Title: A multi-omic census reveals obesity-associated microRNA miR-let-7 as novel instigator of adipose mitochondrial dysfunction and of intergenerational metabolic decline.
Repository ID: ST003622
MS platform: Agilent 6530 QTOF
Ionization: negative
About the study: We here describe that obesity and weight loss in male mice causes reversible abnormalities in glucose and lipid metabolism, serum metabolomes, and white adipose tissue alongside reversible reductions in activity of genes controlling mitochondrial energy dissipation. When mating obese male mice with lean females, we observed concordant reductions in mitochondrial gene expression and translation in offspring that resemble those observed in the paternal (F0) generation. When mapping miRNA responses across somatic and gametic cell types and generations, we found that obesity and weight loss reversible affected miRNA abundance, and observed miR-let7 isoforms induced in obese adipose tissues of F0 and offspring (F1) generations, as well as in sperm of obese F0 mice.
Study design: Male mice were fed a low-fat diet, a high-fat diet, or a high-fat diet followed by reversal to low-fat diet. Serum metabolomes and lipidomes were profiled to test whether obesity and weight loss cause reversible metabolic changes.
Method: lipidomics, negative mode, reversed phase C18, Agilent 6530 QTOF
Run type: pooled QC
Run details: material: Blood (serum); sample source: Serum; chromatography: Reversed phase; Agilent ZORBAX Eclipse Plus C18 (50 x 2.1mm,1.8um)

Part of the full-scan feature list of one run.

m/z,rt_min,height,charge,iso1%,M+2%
159.078,13.00,1.3e3,-,-,-
387.235,13.00,1.3e3,-,-,-
581.037,13.00,1.0e3,-,-,-
308.002,13.00,9.4e2,-,-,-
520.962,13.00,8.2e2,-,-,-
551.215,13.01,1.2e3,-,-,-
642.993,13.01,8.4e2,-,-,-
447.031,13.02,1.7e3,-,-,-
531.015,13.02,9.2e2,-,-,-
197.964,13.02,8.4e2,-,-,-
469.199,13.02,1.4e3,-,-,-
504.999,13.02,1.3e3,-,-,-
240.099,13.02,1.3e3,-,-,-
936.996,13.02,8.9e2,-,-,-
335.034,13.03,1.5e3,-,-,-
155.001,13.03,1.3e3,-,-,-
636.012,13.03,1.1e3,-,-,-
456.999,13.03,9.5e2,-,-,-
930.986,13.03,8.3e2,-,-,-
240.978,13.03,1.2e3,-,-,-
523.001,13.03,1.2e3,-,-,-
203.031,13.03,1.0e3,-,-,-
365.029,13.03,1.4e3,-,-,-
220.998,13.03,1.2e3,-,-,-
613.010,13.03,1.0e3,-,-,-
146.970,13.03,9.6e2,-,-,-
581.031,13.03,9.2e2,-,-,-
311.168,13.04,9.8e2,-,-,-
880.045,13.04,9.2e2,-,-,-
225.996,13.04,1.3e3,-,-,-
446.200,13.05,8.3e2,-,-,-
983.004,13.05,1.5e3,1,32,-
663.039,13.05,1.0e3,-,-,-
915.009,13.05,9.1e2,-,-,-
956.978,13.05,1.3e3,-,-,-
307.028,13.05,1.2e3,-,-,-
766.983,13.05,1.1e3,-,-,-
271.087,13.05,8.8e2,-,-,-
233.028,13.05,8.3e2,-,-,-
113.073,13.06,1.8e3,-,-,-
581.039,13.06,1.2e3,-,-,-
635.036,13.06,1.1e3,-,-,-
792.860,13.06,8.3e2,-,-,-
621.004,13.06,1.6e3,-,-,-
1079.981,13.06,1.1e3,-,-,-
611.010,13.06,9.9e2,-,-,-
473.398,13.06,9.8e2,-,-,-
319.233,13.06,9.6e2,-,-,-
839.029,13.07,1.2e3,-,-,-
309.176,13.07,1.1e3,-,-,-
717.037,13.07,1.2e3,-,-,-
271.082,13.07,9.7e2,-,-,-
382.013,13.08,1.6e3,-,-,-
160.976,13.08,1.5e3,-,-,-
276.993,13.08,1.4e3,-,-,-
554.010,13.08,1.1e3,-,-,-
359.187,13.08,9.1e2,-,-,-
915.011,13.08,8.9e2,-,-,-
472.005,13.09,1.4e3,-,-,-
745.030,13.09,9.1e2,-,-,-
282.976,13.09,1.4e3,-,-,-
551.214,13.09,1.3e3,-,-,-
265.145,13.09,1.3e3,-,-,-
383.174,13.10,1.5e3,-,-,-
253.032,13.10,1.2e3,-,-,-
539.000,13.10,1.3e3,-,-,-
389.290,13.10,9.1e2,-,-,-
283.030,13.11,1.3e3,-,-,-
341.111,13.11,1.0e3,-,-,-
375.178,13.11,9.1e2,-,-,-
309.178,13.11,9.0e2,-,-,-
159.109,13.11,8.7e2,-,-,-
159.077,13.12,1.4e3,-,-,-
440.993,13.12,1.1e3,-,-,-
469.208,13.12,1.3e3,-,-,-
717.030,13.12,9.7e2,-,-,-
612.313,13.12,8.6e2,-,-,-
523.005,13.12,8.3e2,-,-,-
403.004,13.12,2.0e3,-,-,-
155.030,13.12,1.2e3,-,-,-
531.468,13.12,1.1e3,-,-,-
321.001,13.13,1.8e3,-,-,-
785.008,13.13,1.4e3,-,-,-
59.098,13.13,1.3e3,-,-,-
956.989,13.13,1.2e3,-,-,-
203.032,13.13,1.1e3,-,-,-
438.969,13.13,1.2e3,-,-,-
101.018,13.13,9.5e2,-,-,-
139.007,13.13,8.9e2,-,-,-
511.018,13.14,1.1e3,-,-,-
955.028,13.14,1.5e3,-,-,-
276.992,13.14,1.5e3,-,-,-
611.002,13.14,1.4e3,-,-,-
365.026,13.14,1.3e3,-,-,-
520.969,13.14,1.0e3,-,-,-
101.001,13.15,1.5e3,-,-,-
240.977,13.15,1.3e3,-,-,-
389.999,13.15,1.3e3,-,-,-
352.212,13.15,9.4e2,-,-,-
718.014,13.15,8.5e2,-,-,-
